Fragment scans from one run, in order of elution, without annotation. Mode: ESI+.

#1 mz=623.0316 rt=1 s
mzs = np.array([125.992, 204.973, 269.937, 287.946, 289.941, 291.935, 311.950, 329.960, 331.953, 333.951, 349.964, 351.958, 352.949, 353.955, 373.959, 393.969, 394.967, 395.965, 413.977, 415.971, 455.926, 455.988, 456.980, 457.985, 475.993, 477.990, 478.991, 540.005, 541.010, 558.015, 559.021, 623.034])
intensities = np.array([3.6, 3.8, 3.2, 4.8, 8.0, 3.4, 3.3, 4.3, 11.7, 4.9, 3.4, 9.3, 3.1, 4.5, 4.4, 21.8, 3.1, 3.6, 16.4, 17.9, 3.3, 17.6, 3.2, 6.2, 24.3, 41.1, 6.9, 100.0, 12.8, 31.8, 4.3, 90.5])

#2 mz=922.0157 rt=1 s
mzs = np.array([301.136, 302.143, 303.140, 319.157, 515.086, 644.024, 662.796, 677.983, 789.991, 922.015])
intensities = np.array([13.1, 1.9, 1.6, 1.0, 1.1, 1.1, 1.3, 1.9, 3.1, 100.0])

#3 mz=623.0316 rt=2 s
mzs = np.array([269.937, 274.931, 287.947, 288.935, 289.944, 290.928, 291.940, 292.925, 311.953, 329.961, 331.952, 333.950, 351.961, 352.952, 353.956, 373.969, 391.980, 393.971, 395.967, 413.976, 415.973, 416.965, 455.989, 457.984, 475.994, 477.990, 478.986, 540.007, 541.010, 558.019, 559.023, 623.031])
intensities = np.array([4.7, 4.1, 4.4, 3.8, 8.7, 3.8, 6.0, 3.4, 4.3, 4.7, 15.5, 5.4, 11.2, 3.2, 5.8, 3.3, 4.3, 25.1, 6.4, 16.1, 12.9, 4.4, 20.3, 7.4, 22.9, 37.1, 4.8, 100.0, 11.2, 36.1, 4.1, 89.3])

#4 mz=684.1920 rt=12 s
mzs = np.array([149.050, 167.059, 223.096, 225.045, 226.042, 227.026, 239.100, 240.094, 241.088, 266.998, 285.019, 299.061, 331.227, 341.007, 349.918, 355.069, 358.975, 359.028, 360.020, 361.022, 362.030, 418.948, 418.990, 429.081, 430.103, 540.010, 603.063, 621.946, 622.032, 623.036, 623.330])
intensities = np.array([8.1, 22.8, 5.3, 25.6, 7.1, 8.7, 13.6, 9.0, 5.5, 5.5, 11.0, 17.7, 6.1, 6.6, 5.2, 9.4, 10.2, 34.2, 10.2, 8.7, 5.4, 5.4, 7.1, 14.4, 6.8, 11.1, 6.1, 25.2, 100.0, 17.2, 6.8])

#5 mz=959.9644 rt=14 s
mzs = np.array([104.108, 122.923, 158.965, 174.938, 216.921, 221.021, 226.952, 242.928, 244.923, 258.900, 280.092, 294.940, 296.073, 310.912, 326.882, 352.904, 362.923, 378.897, 379.904, 420.890, 430.917, 431.910, 446.897, 448.879, 498.900, 514.869, 566.875, 598.847, 634.878, 692.842, 702.808, 702.867, 718.806, 770.856, 786.833, 906.837])
intensities = np.array([21.0, 8.9, 19.4, 14.9, 7.5, 22.9, 100.0, 73.6, 11.9, 14.6, 63.6, 11.5, 31.8, 8.4, 6.3, 8.7, 20.9, 18.1, 8.3, 9.3, 27.1, 7.2, 16.5, 6.4, 11.4, 12.4, 13.5, 6.6, 7.9, 7.2, 6.6, 13.5, 6.6, 11.0, 7.3, 6.3])

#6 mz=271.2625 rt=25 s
mzs = np.array([95.042, 109.050, 110.041, 110.075, 111.039, 117.095, 137.047, 138.049, 147.052, 151.103, 168.083, 197.102, 211.988])
intensities = np.array([4.9, 4.8, 12.7, 5.9, 5.0, 5.0, 100.0, 13.6, 5.2, 6.8, 5.0, 6.8, 4.7])

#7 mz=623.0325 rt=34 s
mzs = np.array([245.937, 267.942, 287.947, 289.944, 290.930, 291.936, 329.959, 331.955, 351.961, 353.958, 391.971, 393.971, 413.976, 415.971, 416.945, 455.986, 457.988, 475.995, 477.991, 478.981, 539.892, 540.007, 541.002, 558.019, 559.022, 602.018, 623.034])
intensities = np.array([4.3, 4.3, 5.2, 8.2, 3.5, 4.5, 3.6, 15.2, 10.5, 6.4, 4.7, 23.0, 15.3, 12.8, 3.5, 18.0, 4.6, 20.9, 44.2, 4.8, 4.3, 100.0, 11.4, 34.6, 4.9, 3.4, 95.2])

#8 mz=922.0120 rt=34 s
mzs = np.array([203.048, 280.096, 301.140, 302.145, 446.792, 691.961, 789.944, 789.998, 922.012])
intensities = np.array([2.1, 2.8, 10.9, 4.3, 1.5, 1.5, 2.8, 2.5, 100.0])

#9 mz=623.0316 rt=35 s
mzs = np.array([269.936, 289.941, 290.921, 291.940, 329.955, 331.956, 333.956, 349.965, 351.964, 353.957, 373.969, 393.969, 395.972, 413.975, 415.973, 455.984, 457.987, 475.994, 477.987, 478.988, 540.006, 541.008, 558.015, 559.020, 623.032])
intensities = np.array([4.8, 5.6, 4.3, 5.4, 3.4, 8.8, 3.6, 3.7, 7.7, 6.9, 4.5, 18.1, 5.7, 13.1, 11.2, 18.1, 5.2, 22.1, 34.8, 3.9, 100.0, 13.0, 34.9, 3.6, 94.7])

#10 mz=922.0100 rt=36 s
mzs = np.array([104.106, 203.055, 211.069, 282.094, 301.141, 302.157, 304.942, 643.960, 643.997, 677.964, 695.089, 789.983, 922.017])
intensities = np.array([3.7, 2.3, 1.9, 1.9, 15.7, 2.3, 1.9, 2.4, 2.0, 2.4, 2.0, 2.4, 100.0])

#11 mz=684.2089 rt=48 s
mzs = np.array([148.965, 167.052, 205.974, 225.042, 226.043, 239.096, 240.100, 285.964, 299.062, 313.993, 341.011, 355.077, 356.072, 358.935, 359.029, 360.008, 361.025, 429.072, 430.082, 477.988, 540.001, 621.917, 622.030, 623.008])
intensities = np.array([4.8, 6.4, 4.8, 16.7, 6.5, 11.9, 9.7, 5.4, 14.9, 5.5, 8.5, 8.7, 7.3, 5.5, 21.1, 6.1, 5.0, 12.4, 5.6, 7.1, 13.7, 10.6, 100.0, 7.0])

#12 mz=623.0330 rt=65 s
mzs = np.array([125.991, 245.936, 248.979, 269.933, 274.932, 287.948, 289.943, 290.928, 291.940, 311.947, 329.957, 331.953, 351.957, 352.942, 353.957, 373.965, 391.971, 393.971, 395.965, 413.978, 414.963, 415.969, 416.962, 455.988, 457.986, 475.996, 477.989, 478.992, 540.006, 541.004, 558.018, 559.020, 623.033])
intensities = np.array([3.9, 3.4, 3.4, 3.8, 3.2, 5.4, 10.3, 5.7, 4.7, 3.4, 4.5, 10.7, 6.4, 3.4, 6.6, 5.0, 3.3, 27.2, 3.5, 15.0, 4.0, 15.4, 3.2, 19.5, 8.3, 23.7, 38.6, 6.3, 100.0, 11.9, 34.0, 4.3, 90.0])

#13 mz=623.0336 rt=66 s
mzs = np.array([125.991, 247.932, 269.935, 287.944, 289.941, 290.926, 291.940, 309.949, 311.951, 329.955, 331.954, 349.965, 351.960, 352.941, 353.949, 373.964, 391.972, 393.971, 395.969, 411.986, 413.973, 414.960, 415.973, 416.963, 455.987, 457.983, 475.992, 476.996, 477.989, 478.993, 540.005, 541.008, 558.016, 559.026, 623.033])
intensities = np.array([3.4, 3.2, 3.9, 5.6, 7.8, 3.6, 4.0, 3.8, 3.8, 4.5, 14.4, 3.3, 7.7, 3.9, 4.9, 4.3, 3.3, 22.2, 3.5, 4.1, 12.6, 3.9, 14.3, 3.4, 22.4, 6.0, 21.2, 3.2, 41.1, 6.4, 100.0, 12.9, 33.9, 3.2, 93.8])

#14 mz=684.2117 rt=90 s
mzs = np.array([167.057, 223.063, 225.044, 239.093, 260.915, 299.060, 355.079, 356.065, 359.028, 360.031, 429.075, 476.009, 518.188, 622.028, 623.028])
intensities = np.array([6.1, 5.2, 5.2, 8.3, 4.9, 5.2, 6.5, 4.4, 16.9, 13.8, 5.9, 5.9, 4.3, 100.0, 9.6])

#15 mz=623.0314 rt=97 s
mzs = np.array([125.990, 204.975, 245.937, 269.939, 287.948, 289.944, 290.923, 291.938, 292.925, 311.946, 329.957, 331.953, 351.959, 353.950, 373.956, 391.978, 393.970, 395.974, 411.984, 413.973, 415.975, 416.951, 455.986, 457.987, 475.991, 477.988, 478.987, 539.876, 540.006, 541.007, 558.017, 559.025, 623.031])
intensities = np.array([4.0, 3.7, 3.7, 5.1, 4.3, 7.8, 3.6, 3.6, 3.4, 3.6, 3.1, 11.4, 7.4, 5.3, 4.5, 3.2, 24.4, 4.4, 3.3, 11.9, 12.0, 3.5, 23.1, 6.7, 23.7, 38.7, 6.7, 3.8, 100.0, 11.8, 37.5, 4.3, 87.7])

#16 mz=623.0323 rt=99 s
mzs = np.array([125.992, 204.975, 247.936, 269.940, 274.930, 287.948, 289.945, 290.931, 291.936, 309.954, 311.950, 329.955, 331.954, 333.952, 349.963, 351.957, 352.941, 353.953, 371.967, 373.965, 393.971, 395.970, 411.982, 413.974, 415.972, 416.956, 455.987, 457.984, 475.994, 477.989, 478.984, 540.006, 541.008, 558.016, 559.028, 623.033])
intensities = np.array([3.4, 4.0, 3.3, 4.5, 3.0, 3.4, 8.7, 4.4, 5.7, 3.2, 4.2, 4.4, 12.7, 3.5, 4.1, 8.5, 3.4, 3.2, 3.0, 4.5, 22.4, 5.1, 3.6, 14.9, 15.0, 3.0, 22.0, 5.6, 26.5, 39.2, 5.6, 100.0, 9.9, 34.0, 3.3, 82.3])

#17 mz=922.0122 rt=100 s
mzs = np.array([301.084, 301.146, 302.148, 533.775, 677.954, 789.952, 789.989, 790.994, 922.012])
intensities = np.array([1.6, 9.2, 3.3, 1.0, 1.6, 1.9, 1.5, 1.4, 100.0])

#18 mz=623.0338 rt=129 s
mzs = np.array([125.993, 204.974, 269.932, 274.932, 287.948, 289.946, 290.926, 291.942, 311.949, 329.956, 331.955, 351.957, 352.945, 353.959, 373.962, 393.970, 395.968, 413.975, 415.975, 416.967, 455.988, 457.980, 475.993, 476.994, 477.988, 478.990, 540.007, 541.013, 558.015, 559.022, 602.026, 623.031])
intensities = np.array([4.4, 3.3, 4.0, 3.1, 3.3, 5.2, 3.0, 4.3, 3.8, 3.4, 11.5, 6.9, 3.5, 5.0, 3.8, 21.9, 3.0, 14.4, 15.0, 3.5, 21.0, 6.7, 23.3, 3.0, 35.2, 4.1, 100.0, 9.6, 33.5, 3.4, 3.6, 84.5])

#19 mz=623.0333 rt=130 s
mzs = np.array([125.992, 186.967, 248.981, 269.938, 287.944, 289.941, 290.935, 291.939, 311.945, 329.960, 331.954, 333.953, 351.962, 352.938, 353.956, 373.966, 393.971, 395.968, 413.979, 415.973, 455.987, 457.983, 475.993, 477.988, 478.982, 494.004, 540.006, 541.008, 558.016, 559.026, 623.031])
intensities = np.array([3.2, 3.3, 3.4, 3.7, 3.3, 7.4, 3.5, 3.9, 3.1, 4.1, 13.1, 3.9, 13.7, 3.3, 4.6, 4.9, 23.3, 3.7, 15.4, 12.1, 20.6, 5.7, 19.8, 35.9, 3.7, 3.1, 100.0, 8.8, 31.5, 3.6, 80.1])

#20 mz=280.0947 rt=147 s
mzs = np.array([95.059, 96.072, 107.052, 108.044, 109.056, 110.056, 115.050, 121.027, 122.070, 123.078, 124.086, 125.076, 129.076, 131.000, 144.065, 145.074, 148.976, 149.022, 150.025, 156.012, 157.008, 161.071, 186.033, 190.059, 195.007, 196.091, 203.987, 204.044, 205.048, 206.036, 209.998, 213.114, 214.120, 215.089, 215.125, 219.067])
intensities = np.array([4.8, 2.7, 2.7, 48.2, 4.0, 4.6, 3.4, 2.9, 5.2, 4.4, 67.7, 2.7, 2.8, 3.5, 2.6, 2.5, 5.4, 78.3, 10.4, 43.0, 2.9, 2.5, 14.3, 2.3, 2.3, 2.5, 2.3, 100.0, 7.7, 7.1, 3.1, 13.4, 7.0, 2.8, 2.8, 3.9])

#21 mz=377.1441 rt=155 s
mzs = np.array([138.978, 151.030, 181.026, 181.050, 197.006, 207.057, 225.085, 245.852, 246.056, 247.936, 251.059, 261.131, 277.098, 285.134, 292.871, 301.168, 319.038, 319.136, 320.140, 321.114, 331.134, 346.127, 377.139])
intensities = np.array([6.3, 9.4, 6.1, 6.6, 6.2, 6.9, 5.4, 6.6, 6.2, 5.4, 7.2, 12.7, 10.2, 5.9, 6.1, 5.4, 6.1, 74.9, 11.3, 6.4, 6.1, 6.2, 100.0])

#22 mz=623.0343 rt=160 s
mzs = np.array([125.991, 247.935, 269.936, 287.945, 289.944, 290.929, 291.941, 309.955, 311.943, 329.958, 331.953, 333.953, 349.961, 351.959, 352.949, 354.942, 373.966, 391.973, 393.965, 413.978, 415.973, 455.984, 457.985, 475.995, 477.989, 478.978, 540.005, 541.002, 558.015, 559.019, 623.032])
intensities = np.array([3.8, 3.5, 3.5, 3.8, 7.2, 3.7, 5.4, 3.8, 3.3, 3.5, 11.7, 3.9, 3.4, 10.8, 3.8, 4.0, 6.0, 3.7, 22.5, 14.4, 14.4, 21.9, 5.6, 22.8, 40.2, 5.5, 98.9, 10.5, 29.5, 6.0, 100.0])

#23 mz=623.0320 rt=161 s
mzs = np.array([125.991, 204.975, 245.937, 267.941, 269.933, 287.949, 289.945, 290.927, 291.944, 292.921, 311.948, 329.960, 331.956, 333.946, 349.963, 351.958, 352.945, 353.959, 373.966, 391.973, 393.970, 411.979, 413.977, 414.969, 415.970, 455.988, 457.983, 475.993, 477.989, 478.987, 540.005, 541.012, 558.015, 559.028, 602.016, 623.031])
intensities = np.array([4.3, 3.3, 4.4, 3.3, 4.0, 6.6, 8.3, 3.4, 5.2, 3.2, 3.8, 5.7, 12.9, 5.3, 6.0, 9.8, 3.6, 5.7, 4.6, 5.3, 25.2, 3.3, 14.6, 3.2, 15.7, 22.3, 7.8, 23.7, 32.7, 6.1, 100.0, 12.0, 38.4, 3.9, 3.9, 81.4])

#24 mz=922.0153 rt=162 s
mzs = np.array([301.034, 301.075, 301.140, 302.077, 302.145, 303.076, 677.930, 677.985, 693.400, 693.961, 789.967, 791.001, 922.009])
intensities = np.array([3.3, 15.3, 7.6, 4.0, 2.1, 1.5, 1.4, 2.2, 1.4, 1.3, 3.4, 1.3, 100.0])

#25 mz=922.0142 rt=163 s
mzs = np.array([301.072, 301.142, 302.066, 319.929, 565.962, 677.977, 789.988, 790.968, 922.011])
intensities = np.array([7.7, 6.1, 1.2, 1.3, 2.1, 2.6, 5.7, 1.1, 100.0])

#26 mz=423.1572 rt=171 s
mzs = np.array([221.052, 251.081, 305.158, 321.154, 363.161, 364.166, 365.167, 421.166])
intensities = np.array([2.1, 2.7, 10.5, 2.5, 71.6, 15.5, 3.8, 100.0])

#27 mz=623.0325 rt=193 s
mzs = np.array([245.936, 287.947, 289.945, 290.926, 291.935, 311.947, 331.952, 333.949, 351.960, 353.954, 373.969, 391.976, 393.971, 395.968, 413.978, 415.973, 455.988, 457.985, 475.996, 477.989, 478.988, 540.006, 541.008, 558.012, 559.026, 623.031])
intensities = np.array([4.0, 4.3, 8.2, 4.5, 5.2, 3.5, 16.3, 4.3, 9.2, 6.6, 4.4, 4.0, 20.4, 4.5, 12.8, 13.0, 20.1, 7.3, 23.2, 39.5, 3.9, 97.3, 11.0, 27.7, 3.7, 100.0])

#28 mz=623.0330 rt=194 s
mzs = np.array([125.993, 204.974, 267.943, 269.939, 287.948, 289.943, 290.929, 291.933, 309.948, 311.949, 329.961, 331.953, 333.948, 349.960, 351.957, 352.938, 353.953, 371.965, 373.965, 393.971, 395.966, 413.978, 415.974, 455.988, 457.984, 475.995, 477.988, 478.991, 540.006, 541.009, 558.016, 559.016, 623.031])
intensities = np.array([3.9, 4.4, 3.5, 4.7, 4.8, 5.8, 5.0, 4.2, 3.2, 4.3, 3.3, 11.1, 4.6, 3.9, 10.2, 4.3, 5.1, 3.3, 5.1, 24.5, 5.1, 17.4, 15.3, 19.5, 6.7, 25.7, 39.6, 5.7, 100.0, 12.3, 33.9, 3.3, 87.2])

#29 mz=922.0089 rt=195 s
mzs = np.array([301.144, 302.110, 302.151, 309.167, 629.100, 651.371, 677.985, 789.977, 922.016])
intensities = np.array([8.8, 1.5, 2.1, 1.3, 1.2, 1.4, 1.7, 3.2, 100.0])

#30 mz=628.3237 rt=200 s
mzs = np.array([133.082, 137.071, 245.903, 299.032, 301.125, 376.070, 503.053, 538.247, 561.811, 569.196, 569.311, 570.321, 571.160, 625.027, 628.323])
intensities = np.array([4.8, 3.7, 2.6, 3.2, 3.5, 2.8, 2.7, 3.0, 3.8, 4.0, 31.1, 10.2, 2.7, 3.8, 100.0])

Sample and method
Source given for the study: animalia
Acquired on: maXis
Preparation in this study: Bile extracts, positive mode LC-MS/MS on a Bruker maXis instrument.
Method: positive mode LC-MS/MS, maXis
Material: bile
Project: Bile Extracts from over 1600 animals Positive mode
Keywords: Bile Acids, Animals, Bile Salts
